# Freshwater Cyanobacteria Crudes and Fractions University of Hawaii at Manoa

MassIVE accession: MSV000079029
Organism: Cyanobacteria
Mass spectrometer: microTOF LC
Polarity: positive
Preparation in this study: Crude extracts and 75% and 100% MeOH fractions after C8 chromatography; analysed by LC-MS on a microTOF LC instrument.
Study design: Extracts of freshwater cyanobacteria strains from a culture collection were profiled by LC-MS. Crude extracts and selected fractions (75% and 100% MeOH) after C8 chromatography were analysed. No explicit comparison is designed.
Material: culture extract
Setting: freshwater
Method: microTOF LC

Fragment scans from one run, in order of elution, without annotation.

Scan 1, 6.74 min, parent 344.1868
177.0298 (17), 185.0489 (19), 195.0278 (14), 196.0292 (20), 196.9227 (17), 205.0468 (13), 213.0424 (100), 219.1372 (14), 223.2518 (15), 231.0569 (53), 232.0544 (27), 234.0468 (15), 247.1568 (13), 249.0645 (32), 250.0917 (18), 263.0790 (16), 266.9601 (14), 267.2518 (13), 269.8530 (17), 272.8877 (18), 283.0690 (15), 306.9098 (22), 313.2180 (19), 314.2783 (16), 332.1762 (16), 336.8892 (15), 338.9515 (15), 341.2735 (66)

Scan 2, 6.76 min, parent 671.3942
232.1393 (2), 271.1005 (2), 278.1820 (4), 309.0639 (2), 313.2671 (6), 316.2714 (2), 321.0963 (2), 340.1215 (2), 349.6557 (3), 367.1284 (4), 399.2380 (3), 400.0941 (2), 415.1483 (6), 416.1538 (4), 417.2060 (2), 419.2266 (2), 457.3039 (2), 459.4465 (2), 477.2137 (2), 483.3044 (3), 497.3050 (10), 498.3132 (4), 509.3331 (5), 547.6328 (3), 623.0283 (2), 644.3104 (3), 669.4359 (5), 671.3957 (100)

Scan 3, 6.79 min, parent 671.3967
151.0465 (12), 241.0715 (10), 243.1445 (11), 259.1545 (9), 274.1317 (9), 333.1672 (10), 338.7873 (13), 340.1049 (10), 364.1057 (9), 384.2272 (9), 393.2586 (9), 396.1639 (9), 407.0219 (10), 434.5166 (14), 450.0265 (11), 457.0585 (9), 471.9507 (10), 475.3366 (12), 484.8191 (9), 497.2987 (27), 519.1917 (11), 542.2906 (10), 552.5666 (9), 630.0239 (15), 654.9092 (10), 669.4131 (17), 669.7887 (10), 671.3992 (100)

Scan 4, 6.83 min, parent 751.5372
241.1742 (4), 477.3720 (7), 491.3921 (5), 492.4106 (4), 497.4383 (10), 498.4440 (5), 571.4710 (9), 576.4985 (7), 577.5154 (4), 586.4498 (5), 589.4789 (100), 590.4836 (50), 591.4954 (11)

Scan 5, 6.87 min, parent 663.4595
127.9881 (5), 263.1204 (6), 265.0783 (5), 278.2208 (5), 290.3003 (5), 320.1147 (5), 339.0689 (5), 350.0254 (5), 433.6932 (5), 451.9894 (5), 457.1812 (6), 461.6901 (5), 476.7821 (6), 485.2684 (5), 485.7740 (5), 488.9685 (5), 503.5662 (5), 511.2685 (5), 511.7384 (5), 532.2286 (5), 547.7074 (5), 585.4221 (6), 611.5729 (6), 615.7733 (6), 622.0278 (6), 646.4214 (6), 661.4904 (10), 663.4644 (100)

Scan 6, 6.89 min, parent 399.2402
206.8856 (7), 215.0703 (5), 241.1133 (10), 249.0444 (6), 253.1049 (6), 257.1164 (6), 263.1721 (6), 267.1997 (5), 271.1215 (7), 283.2084 (6), 291.1629 (75), 292.1681 (16), 293.1765 (7), 303.8353 (5), 307.1539 (8), 309.1750 (100), 310.1745 (26), 311.1835 (5), 322.0909 (5), 327.1817 (62), 328.1860 (6), 333.1713 (6), 346.2012 (5), 346.6940 (5), 353.9600 (6), 360.2185 (5), 378.1538 (5), 381.2218 (5)

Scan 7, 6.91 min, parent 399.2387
209.0828 (4), 249.1149 (4), 259.1111 (4), 264.1324 (7), 275.0484 (4), 291.1636 (40), 292.1653 (7), 293.0518 (5), 309.1750 (100), 310.1782 (12), 311.1870 (5), 327.1868 (49), 328.1898 (6), 381.2286 (9), 381.7347 (7)

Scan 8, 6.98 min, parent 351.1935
149.0398 (14), 162.9698 (11), 171.0258 (8), 183.0512 (11), 187.0313 (8), 191.0454 (9), 199.0665 (19), 202.0456 (10), 204.8825 (16), 209.0448 (17), 210.0517 (8), 219.0523 (11), 222.1008 (8), 227.0588 (37), 232.0810 (16), 245.0715 (100), 246.0806 (18), 247.0666 (11), 262.9317 (10), 263.0823 (69), 265.1198 (12), 266.0859 (8), 268.8591 (14), 275.8548 (10), 284.8844 (8), 293.0656 (13), 293.7207 (8), 329.8941 (17)

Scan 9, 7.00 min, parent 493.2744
263.1170 (11), 277.1412 (15), 307.1603 (29), 308.1551 (7), 325.1686 (70), 327.1844 (7), 335.1894 (40), 336.1786 (9), 343.1799 (96), 344.1559 (51), 344.6518 (16), 345.1664 (7), 350.6655 (7), 353.1994 (74), 354.1966 (18), 358.1649 (41), 358.6675 (14), 371.2102 (100), 372.2127 (22), 403.2433 (30), 403.7408 (14), 424.1635 (8), 471.2895 (7), 484.2684 (36), 484.7714 (16), 485.2698 (8), 486.2689 (8), 493.2813 (6)

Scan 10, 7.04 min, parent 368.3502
153.0194 (20), 206.9773 (22), 208.1069 (16), 215.0142 (15), 219.0995 (23), 230.9171 (21), 245.9357 (20), 247.0914 (18), 250.9393 (18), 252.1828 (14), 261.0770 (31), 263.1204 (15), 266.1692 (24), 272.0289 (15), 273.0246 (16), 278.1570 (27), 285.9782 (21), 294.2453 (20), 302.8916 (20), 309.0128 (20), 310.8533 (15), 324.3268 (100), 326.3377 (20), 331.2153 (18), 350.3116 (15), 353.0252 (14), 356.9525 (14), 366.3473 (14)

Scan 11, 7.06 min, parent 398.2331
251.1944 (4), 263.1204 (12), 279.1679 (4), 291.1575 (6), 307.1574 (39), 308.1611 (13), 309.1773 (13), 310.2476 (7), 325.1667 (86), 326.1712 (17), 340.8319 (5), 343.1788 (100), 344.1830 (14), 381.1916 (4)

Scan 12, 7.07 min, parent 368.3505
209.0459 (13), 218.9957 (13), 228.9067 (12), 233.9688 (11), 234.1248 (13), 242.0424 (16), 247.9290 (16), 257.8835 (11), 268.1175 (14), 284.9597 (13), 292.8692 (12), 295.1536 (15), 296.1729 (12), 299.8484 (13), 301.1302 (14), 305.1339 (17), 308.7664 (16), 309.0801 (13), 309.9607 (13), 315.1048 (21), 324.1190 (21), 324.3259 (100), 325.3317 (41), 339.9263 (16), 355.9536 (12), 365.3719 (21), 365.7253 (13), 368.3542 (61)

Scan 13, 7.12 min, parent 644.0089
223.2062 (65), 251.1992 (55), 313.2773 (25), 319.1916 (29), 346.1838 (22), 347.1452 (25), 354.7160 (22), 363.1518 (40), 373.1800 (24), 389.8454 (22), 411.6777 (27), 427.1864 (24), 438.8058 (26), 463.0334 (25), 479.3359 (49), 480.1704 (23), 519.1917 (26), 553.2261 (25), 559.5261 (33), 560.2350 (25), 562.8029 (25), 586.2399 (24), 601.3066 (25), 615.7417 (40), 641.3801 (100), 642.0045 (34), 642.3768 (78), 644.0016 (99)

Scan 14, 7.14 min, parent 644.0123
260.0994 (16), 272.1301 (17), 295.0879 (18), 312.0007 (15), 323.8780 (18), 325.2282 (26), 344.6674 (17), 364.0449 (19), 373.1794 (41), 378.1538 (16), 389.1861 (20), 409.1466 (15), 439.2198 (14), 472.6710 (18), 477.5341 (14), 479.3663 (16), 497.3064 (14), 520.1799 (14), 545.0403 (15), 595.6769 (15), 623.0712 (17), 623.3854 (17), 628.5089 (15), 629.1163 (19), 629.3561 (16), 641.3907 (56), 642.3879 (26), 644.0079 (100)

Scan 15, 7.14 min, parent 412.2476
163.1082 (18), 166.0851 (20), 184.0737 (28), 247.2169 (18), 263.1319 (18), 264.1347 (18), 268.1279 (18), 283.1207 (38), 284.1210 (18), 291.1637 (47), 292.1732 (48), 293.0561 (25), 309.1734 (100), 311.1416 (18), 317.1762 (62), 325.1490 (26), 327.1841 (63), 328.1860 (25), 335.1914 (88), 336.1853 (38), 343.1805 (35), 349.1674 (18), 351.1712 (20), 353.2023 (36), 357.1814 (19), 360.1149 (28), 368.0941 (18), 391.8997 (19)

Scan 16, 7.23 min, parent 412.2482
247.1030 (16), 255.1543 (20), 257.1061 (22), 261.2149 (15), 283.1172 (15), 291.1633 (55), 308.1830 (20), 309.1772 (72), 310.1870 (18), 311.1648 (18), 313.2067 (25), 317.1764 (86), 325.1632 (13), 326.2045 (22), 327.1854 (73), 328.1867 (18), 329.1651 (19), 333.1710 (18), 335.1902 (100), 337.2022 (13), 339.1805 (13), 343.1769 (19), 344.2082 (25), 345.1991 (13), 351.2116 (15), 353.2007 (37), 383.7401 (16), 409.2905 (20)

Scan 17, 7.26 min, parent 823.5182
301.0854 (9), 313.2720 (4), 334.2035 (4), 385.1814 (7), 425.1797 (8), 443.1872 (4), 500.2103 (4), 505.1696 (4), 509.2730 (11), 511.2883 (10), 537.2957 (8), 551.2892 (4), 552.2850 (6), 596.3140 (6), 597.3123 (5), 680.4016 (4), 695.3893 (6), 697.4149 (5), 720.3832 (4), 721.4138 (14), 722.4144 (5), 735.4307 (7), 805.4943 (7), 806.5002 (7), 819.4814 (18), 820.4911 (16), 821.4970 (30), 823.5148 (100)

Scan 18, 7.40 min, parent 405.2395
217.0755 (15), 217.2070 (15), 249.2054 (15), 254.0286 (15), 262.1596 (17), 272.1301 (16), 290.0288 (18), 293.1957 (16), 307.1727 (35), 312.2598 (16), 315.7299 (20), 316.1950 (15), 321.1792 (30), 323.8436 (16), 324.1878 (15), 325.1733 (54), 335.2021 (19), 336.2109 (21), 339.1811 (83), 340.1144 (15), 340.2790 (16), 343.1798 (100), 344.1705 (16), 357.1985 (74), 359.1833 (17), 365.2135 (17), 390.3113 (16), 391.2311 (17)

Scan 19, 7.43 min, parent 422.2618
185.0888 (21), 192.9533 (21), 211.0666 (27), 216.0998 (16), 222.1005 (17), 229.0761 (25), 242.1218 (18), 247.0815 (25), 251.0939 (21), 266.0756 (17), 269.1118 (57), 270.1043 (20), 285.1302 (51), 287.1193 (23), 291.1204 (16), 305.1813 (19), 311.6968 (22), 313.2712 (29), 314.2754 (16), 315.1048 (16), 333.1797 (22), 342.2809 (17), 351.1831 (67), 368.1675 (18), 369.1930 (100), 370.2008 (20), 387.2064 (93), 388.2079 (25)

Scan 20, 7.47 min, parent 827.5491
229.1478 (4), 239.2440 (4), 251.1210 (5), 301.0859 (4), 313.2723 (5), 337.2754 (4), 350.1923 (5), 385.1788 (5), 443.1966 (5), 457.2085 (4), 497.3073 (11), 498.3116 (7), 499.2427 (5), 539.3157 (6), 570.2862 (5), 571.3123 (9), 583.3185 (5), 588.9285 (4), 611.3368 (4), 625.3557 (4), 652.3588 (4), 655.4998 (4), 723.4299 (6), 807.5317 (7), 823.5224 (26), 824.5297 (25), 825.5340 (57), 827.5477 (100)

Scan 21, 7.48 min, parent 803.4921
243.0826 (2), 291.1935 (3), 293.2184 (1), 313.2758 (4), 314.2648 (1), 317.2084 (4), 394.2377 (1), 402.2263 (2), 403.7363 (2), 410.2304 (2), 413.2380 (2), 448.2603 (2), 449.2572 (4), 473.2015 (2), 489.2001 (1), 509.2706 (27), 510.2718 (6), 511.2891 (9), 512.2849 (1), 535.2869 (13), 536.3048 (4), 537.3021 (2), 611.4602 (2), 641.4422 (2), 642.4309 (2), 800.5096 (2), 801.4807 (3), 803.4916 (100)

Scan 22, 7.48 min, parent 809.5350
243.0869 (3), 309.2303 (2), 317.2091 (3), 430.2221 (2), 495.2902 (2), 509.2713 (6), 511.2886 (12), 512.2850 (11), 535.3005 (4), 536.2917 (4), 537.3024 (2), 538.2900 (2), 539.3204 (6), 540.3110 (4), 629.4688 (2), 693.3793 (4), 804.4946 (3), 805.5073 (48), 806.5102 (41), 807.5170 (43), 809.5367 (100)

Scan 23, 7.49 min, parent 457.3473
178.9263 (6), 189.0769 (6), 227.1163 (7), 261.0564 (5), 265.1094 (5), 274.0262 (7), 279.0401 (5), 281.1311 (5), 296.2827 (6), 299.9036 (8), 300.9090 (8), 314.8333 (7), 317.0655 (7), 331.2849 (6), 351.2147 (8), 352.2112 (8), 353.1929 (7), 378.3212 (6), 386.0412 (5), 390.2609 (5), 391.2059 (5), 393.9593 (6), 399.0875 (5), 405.1079 (6), 405.2876 (6), 413.2291 (5), 450.2293 (6), 457.3466 (100)

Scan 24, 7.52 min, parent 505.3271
249.0847 (13), 250.1522 (13), 291.0828 (15), 318.6566 (16), 343.1783 (12), 352.1992 (13), 357.1453 (15), 359.8609 (17), 374.1852 (15), 376.1978 (17), 377.1884 (14), 392.2097 (13), 393.1995 (26), 394.0985 (14), 394.2053 (24), 429.9312 (16), 433.2113 (16), 434.7824 (13), 438.8192 (17), 445.3463 (16), 448.2578 (100), 449.2663 (89), 450.2732 (20), 470.2212 (17), 471.7014 (13), 501.3699 (36), 502.3748 (70), 505.3327 (38)

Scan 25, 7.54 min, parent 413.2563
239.0961 (6), 250.1119 (4), 253.1059 (5), 291.1631 (34), 293.0561 (6), 299.1497 (4), 307.1573 (9), 309.1758 (73), 310.1779 (10), 311.0669 (5), 311.1784 (4), 313.1656 (6), 317.1764 (6), 319.1961 (47), 320.1946 (13), 325.1688 (7), 327.1835 (29), 337.2042 (100), 338.2088 (21), 339.2098 (7), 341.2019 (5), 343.1780 (8), 351.1891 (8), 355.2148 (24), 356.2165 (5), 371.2083 (4), 374.2345 (5), 395.7432 (6)

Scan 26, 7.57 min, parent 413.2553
235.2070 (9), 239.0862 (8), 264.1281 (7), 278.1472 (8), 291.1633 (38), 293.0556 (12), 299.1530 (9), 307.1543 (9), 309.1748 (60), 310.1725 (21), 319.1962 (32), 320.1942 (11), 325.1700 (18), 326.1798 (7), 327.0791 (6), 327.1842 (24), 328.1869 (9), 337.2036 (100), 338.2086 (19), 339.2169 (8), 343.1800 (14), 344.1706 (7), 353.2012 (10), 355.2181 (32), 356.2142 (10), 371.2228 (9), 395.7556 (7), 403.2401 (7)

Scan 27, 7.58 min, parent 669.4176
229.1412 (1), 239.2366 (2), 243.0878 (2), 267.1997 (1), 302.0712 (1), 313.2762 (3), 315.0822 (1), 413.1758 (6), 414.1865 (3), 475.3320 (1), 497.3062 (22), 498.3104 (5), 507.3672 (2), 622.0256 (3), 623.0308 (1), 650.7072 (1), 666.5886 (1), 667.3864 (1), 669.4172 (100)

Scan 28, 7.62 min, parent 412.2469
156.0385 (22), 203.0526 (16), 235.2087 (25), 276.1324 (13), 291.1751 (22), 292.1865 (13), 293.0574 (17), 296.1181 (13), 307.1527 (19), 309.1751 (45), 319.1984 (20), 320.8451 (14), 325.1693 (81), 326.1762 (18), 327.1860 (19), 333.1722 (20), 335.1875 (43), 336.1899 (25), 337.2035 (25), 343.1812 (87), 344.1226 (15), 351.1855 (41), 353.2002 (100), 355.2121 (23), 357.0609 (18), 371.2141 (71), 372.2176 (49), 410.2175 (17)

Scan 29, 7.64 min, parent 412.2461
259.1339 (16), 272.1406 (22), 280.2246 (16), 286.1446 (19), 297.1451 (21), 307.1616 (57), 309.1730 (40), 319.2030 (19), 324.3600 (17), 325.1700 (96), 326.1657 (25), 327.1884 (17), 329.1605 (18), 333.1653 (18), 337.2035 (46), 343.1819 (79), 351.1864 (57), 353.1995 (100), 369.1964 (36), 371.2064 (59), 372.2121 (17), 374.7649 (16), 383.7526 (17), 395.2343 (31), 404.2318 (16), 409.3201 (29), 410.2365 (16), 410.3337 (24)

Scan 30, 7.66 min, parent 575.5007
232.0591 (19), 234.0760 (22), 238.0819 (17), 261.0255 (22), 270.2405 (17), 280.1380 (24), 306.2178 (17), 325.1714 (21), 325.8542 (20), 327.1904 (19), 327.3403 (25), 359.8730 (22), 366.2863 (21), 372.6700 (23), 375.1846 (20), 403.2497 (22), 403.7363 (23), 410.7212 (27), 420.1668 (21), 426.8176 (25), 435.2345 (21), 452.8300 (19), 489.9980 (18), 511.1762 (26), 541.4151 (20), 554.0060 (26), 573.4134 (60), 575.5012 (100)

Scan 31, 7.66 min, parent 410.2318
213.1023 (19), 231.1050 (18), 241.0913 (14), 257.1211 (16), 274.1528 (14), 291.1648 (15), 297.1640 (23), 305.3260 (15), 307.1584 (100), 309.1683 (16), 319.1921 (18), 325.1729 (88), 326.1705 (18), 327.1839 (16), 335.1814 (45), 337.2066 (32), 337.2920 (18), 338.2126 (19), 343.1805 (100), 344.1865 (15), 351.1854 (36), 353.2022 (70), 355.2103 (19), 369.1986 (19), 371.2099 (64), 385.2400 (14), 403.2393 (24), 403.7363 (25)

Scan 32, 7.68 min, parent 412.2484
237.1241 (4), 271.1639 (5), 277.1417 (6), 291.1581 (6), 307.1583 (17), 309.1768 (7), 317.1700 (4), 319.2010 (4), 322.2134 (9), 325.1672 (64), 326.1715 (10), 327.1726 (9), 335.1892 (23), 336.1976 (12), 337.2091 (24), 338.2103 (5), 343.1790 (100), 344.1846 (17), 351.1795 (4), 353.2014 (48), 354.2057 (11), 371.2107 (40), 372.2133 (9), 373.2062 (5), 403.2450 (5)

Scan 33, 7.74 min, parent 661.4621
241.1606 (4), 242.0325 (3), 246.9965 (3), 309.2505 (3), 313.2799 (3), 330.1836 (3), 333.2067 (4), 334.0940 (3), 335.2070 (5), 336.2109 (4), 343.1810 (3), 358.2182 (3), 363.1576 (3), 389.2326 (7), 391.2528 (5), 403.2450 (18), 403.7457 (8), 521.4601 (5), 523.3395 (3), 534.2819 (3), 546.9915 (3), 561.3937 (3), 646.1135 (3), 658.4361 (6), 659.4487 (69), 661.4640 (100)

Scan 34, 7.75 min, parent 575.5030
212.0648 (28), 235.1094 (30), 243.0054 (26), 266.0963 (23), 277.1373 (21), 294.1360 (48), 296.1071 (22), 309.2482 (21), 313.2180 (23), 322.2167 (29), 323.2245 (22), 324.1075 (23), 325.1600 (37), 343.1846 (66), 372.2214 (22), 376.2101 (24), 399.2530 (30), 403.2429 (100), 403.7491 (51), 410.8504 (24), 412.2586 (22), 412.7520 (42), 444.7815 (21), 452.7487 (22), 455.8328 (21), 466.2762 (28), 477.3251 (22), 501.3087 (21)

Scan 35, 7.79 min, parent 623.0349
210.9211 (8), 212.9162 (8), 232.9266 (7), 269.9395 (14), 274.9270 (7), 287.9461 (10), 289.9583 (7), 290.9279 (14), 291.9358 (7), 329.9564 (13), 331.9494 (12), 349.9674 (9), 351.9623 (8), 353.9494 (8), 359.2566 (7), 393.9747 (32), 394.9796 (10), 395.9688 (10), 413.9766 (15), 415.9680 (16), 455.9862 (22), 457.9840 (10), 475.9942 (28), 477.9892 (28), 540.0035 (84), 541.0214 (7), 558.0162 (20), 623.0316 (100)

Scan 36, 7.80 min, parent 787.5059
184.0707 (100), 194.9989 (25), 224.2148 (25), 251.2130 (37), 279.2212 (28), 297.2380 (17), 313.2699 (41), 319.1916 (26), 325.2323 (46), 326.2435 (36), 351.2429 (22), 353.2710 (34), 379.2330 (19), 449.1946 (16), 468.1638 (16), 489.2505 (19), 575.5008 (41), 588.4645 (21), 603.4801 (67), 604.4743 (33), 605.4850 (27), 613.4802 (30), 614.4823 (18), 615.5018 (36), 731.4436 (17), 749.3833 (16), 769.5039 (46), 785.4753 (48)

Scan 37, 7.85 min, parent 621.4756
245.9376 (9), 267.9377 (6), 269.9283 (6), 287.9510 (12), 288.9293 (6), 289.9456 (15), 290.9312 (21), 325.2363 (7), 331.9564 (10), 333.9527 (9), 351.9645 (17), 352.9427 (6), 353.2648 (6), 353.9562 (6), 371.9728 (7), 373.9730 (6), 393.9698 (27), 395.9771 (6), 413.9843 (12), 415.9717 (11), 455.9862 (20), 457.9757 (7), 475.9890 (17), 477.9876 (25), 540.0039 (100), 541.0074 (17), 558.0115 (27), 619.4190 (6)

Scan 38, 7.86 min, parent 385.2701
228.9453 (35), 230.9268 (46), 239.1191 (58), 290.8762 (14), 296.3320 (60), 312.7669 (14), 314.7089 (14), 317.1676 (19), 337.1115 (37), 340.9143 (39), 341.2186 (35), 341.2661 (30), 356.9525 (46), 374.2098 (28), 383.1783 (14), 383.3281 (42), 385.2704 (100)

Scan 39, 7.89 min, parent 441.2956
170.0435 (18), 181.0301 (13), 211.0692 (14), 239.0665 (28), 265.1821 (27), 268.1906 (10), 271.2475 (24), 279.8393 (11), 295.0988 (20), 313.1729 (13), 320.2060 (19), 322.1137 (14), 323.1671 (12), 337.2169 (15), 348.0540 (12), 351.4340 (11), 353.2365 (26), 357.3380 (13), 365.1647 (27), 372.1042 (19), 374.3331 (10), 378.0794 (16), 382.3553 (12), 403.2881 (14), 416.9586 (15), 438.2451 (16), 439.2768 (18), 441.2989 (100)

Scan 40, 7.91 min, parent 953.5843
234.1833 (5), 296.0523 (4), 303.1201 (4), 313.2679 (5), 326.1650 (4), 401.2936 (4), 411.2361 (5), 455.2750 (4), 476.2951 (5), 493.2630 (4), 507.1631 (4), 531.2585 (4), 537.2952 (4), 570.3591 (5), 575.8834 (4), 641.4149 (5), 658.3391 (4), 683.3773 (4), 699.3640 (4), 772.4476 (5), 791.5398 (6), 866.2697 (4), 893.4400 (4), 910.7090 (4), 928.8620 (4), 949.5931 (5), 951.5934 (10), 953.5798 (100)

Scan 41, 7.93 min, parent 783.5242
243.2057 (6), 251.2057 (23), 261.2235 (7), 279.2302 (24), 313.2770 (4), 325.2360 (58), 326.2412 (16), 353.2669 (55), 354.2719 (17), 603.4610 (100), 604.4659 (51), 605.4686 (15), 613.4782 (12), 617.5133 (4), 769.4944 (5), 781.5209 (6), 783.5167 (6)

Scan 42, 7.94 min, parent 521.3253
103.9522 (13), 188.9454 (13), 231.0140 (25), 236.1228 (14), 263.1204 (20), 292.1496 (15), 313.2744 (20), 341.4206 (18), 344.8449 (16), 355.1964 (16), 373.2609 (16), 375.1987 (18), 377.2494 (15), 379.1932 (15), 393.1879 (14), 429.2442 (16), 432.2607 (17), 433.3016 (17), 461.8271 (17), 473.2949 (17), 488.3300 (42), 502.1082 (14), 503.3304 (21), 515.8185 (18), 517.2473 (16), 518.3467 (100), 518.8475 (31), 519.3472 (47)

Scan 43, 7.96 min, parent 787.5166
167.1301 (24), 184.0698 (99), 195.0021 (49), 265.2444 (21), 279.2361 (32), 280.2385 (44), 310.2439 (21), 313.2775 (28), 325.2299 (50), 339.2876 (21), 353.2689 (78), 354.2695 (45), 414.2519 (29), 428.7425 (27), 529.5849 (22), 575.5206 (33), 576.5120 (21), 603.4604 (100), 604.4673 (70), 605.4686 (21), 613.4775 (57), 614.4868 (56), 615.4982 (56), 616.4879 (42), 769.4963 (95), 770.5461 (55), 784.5280 (35), 785.4888 (32)

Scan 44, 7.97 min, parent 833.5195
184.0737 (25), 246.9896 (39), 301.2187 (25), 307.2226 (25), 313.2762 (72), 411.2381 (24), 413.2788 (35), 479.3327 (24), 505.3410 (28), 509.2650 (27), 519.2968 (37), 537.3143 (38), 538.2930 (49), 542.2757 (26), 587.4610 (47), 589.4883 (33), 603.4691 (45), 604.4661 (42), 611.4895 (28), 643.4647 (33), 787.4973 (100), 788.4954 (48), 789.4952 (51), 813.4665 (32), 829.5468 (35), 830.5059 (54), 831.5099 (79), 831.8531 (25)

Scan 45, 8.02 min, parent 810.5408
198.9804 (5), 259.2081 (4), 313.2626 (6), 335.2162 (7), 343.2091 (4), 362.1864 (4), 486.3561 (7), 487.3544 (5), 495.2885 (4), 497.3034 (23), 498.3121 (13), 509.2643 (7), 510.2712 (5), 511.2735 (8), 512.2756 (4), 537.2969 (7), 538.2944 (4), 539.3394 (6), 553.2946 (5), 554.2896 (5), 625.4739 (4), 792.4949 (4), 796.2219 (4), 805.5186 (6), 806.5168 (26), 807.5184 (83), 808.5217 (41), 810.5391 (100)

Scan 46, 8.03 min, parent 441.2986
168.0791 (21), 184.0271 (26), 247.0966 (16), 248.1499 (14), 258.2215 (15), 276.1831 (17), 298.1619 (14), 306.1397 (16), 315.1614 (29), 317.3039 (15), 324.7160 (21), 331.2153 (18), 335.3232 (16), 338.1071 (14), 339.0924 (15), 340.2320 (16), 342.8473 (13), 343.1660 (21), 346.1957 (20), 353.2648 (14), 360.1633 (14), 380.2889 (18), 399.0875 (16), 401.2936 (17), 404.2616 (14), 411.3027 (20), 424.1090 (12), 439.2812 (100)

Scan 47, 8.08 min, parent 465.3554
171.1175 (7), 176.1066 (4), 212.1077 (5), 257.1573 (4), 264.2694 (6), 286.0476 (6), 317.1903 (3), 351.8524 (1), 352.2232 (5), 352.3189 (1), 367.2629 (4), 371.3053 (3), 377.2990 (4), 392.1900 (3), 401.3063 (3), 407.1891 (3), 408.7599 (3), 409.3143 (3), 427.3577 (1), 436.2058 (4), 445.2791 (6), 449.3101 (3), 462.3389 (4), 462.8360 (3), 463.1294 (1), 463.3571 (5), 463.4724 (3), 465.3508 (100)

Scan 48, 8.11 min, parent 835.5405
181.1244 (10), 251.2322 (10), 295.2193 (12), 313.2732 (30), 323.2932 (9), 336.7722 (9), 369.2568 (10), 375.2463 (9), 433.6666 (9), 493.2738 (9), 497.3023 (10), 516.1750 (9), 521.3220 (18), 523.6896 (10), 537.3075 (14), 539.3101 (19), 587.4626 (19), 589.4802 (14), 613.4740 (22), 680.3221 (11), 693.3890 (9), 751.0894 (9), 791.5282 (30), 792.5387 (18), 831.5327 (15), 832.5272 (27), 833.5327 (30), 835.5474 (100)

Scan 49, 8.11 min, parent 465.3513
179.0627 (21), 199.1115 (14), 222.0818 (24), 222.8805 (13), 223.9095 (11), 242.0821 (10), 248.1499 (9), 275.1670 (18), 291.1481 (10), 331.2153 (9), 339.2215 (10), 340.1732 (9), 349.1910 (14), 357.2899 (12), 376.2472 (9), 408.2703 (16), 419.3049 (14), 420.3236 (8), 423.2561 (13), 427.3577 (10), 436.4455 (12), 445.2522 (8), 445.3732 (10), 447.3712 (9), 454.0517 (12), 462.3521 (14), 463.3328 (10), 465.3554 (100)

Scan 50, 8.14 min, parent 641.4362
203.1616 (6), 213.1116 (6), 257.1879 (6), 295.1974 (8), 320.2174 (7), 326.2571 (10), 350.6696 (7), 355.9055 (7), 367.3118 (6), 375.2834 (7), 385.1524 (6), 386.2541 (8), 417.2757 (7), 444.2842 (6), 466.9096 (6), 479.7934 (6), 484.6928 (6), 490.2238 (7), 497.7896 (9), 504.7399 (9), 559.3301 (7), 576.4954 (7), 614.3821 (8), 626.3533 (7), 638.4016 (10), 638.7291 (7), 639.4163 (9), 641.4380 (100)

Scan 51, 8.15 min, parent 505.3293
377.1673 (10), 393.2016 (36), 394.2071 (9), 418.2516 (4), 433.2356 (5), 448.2570 (100), 449.2632 (60), 450.2678 (14), 502.3454 (16), 503.3383 (10), 505.3290 (50)
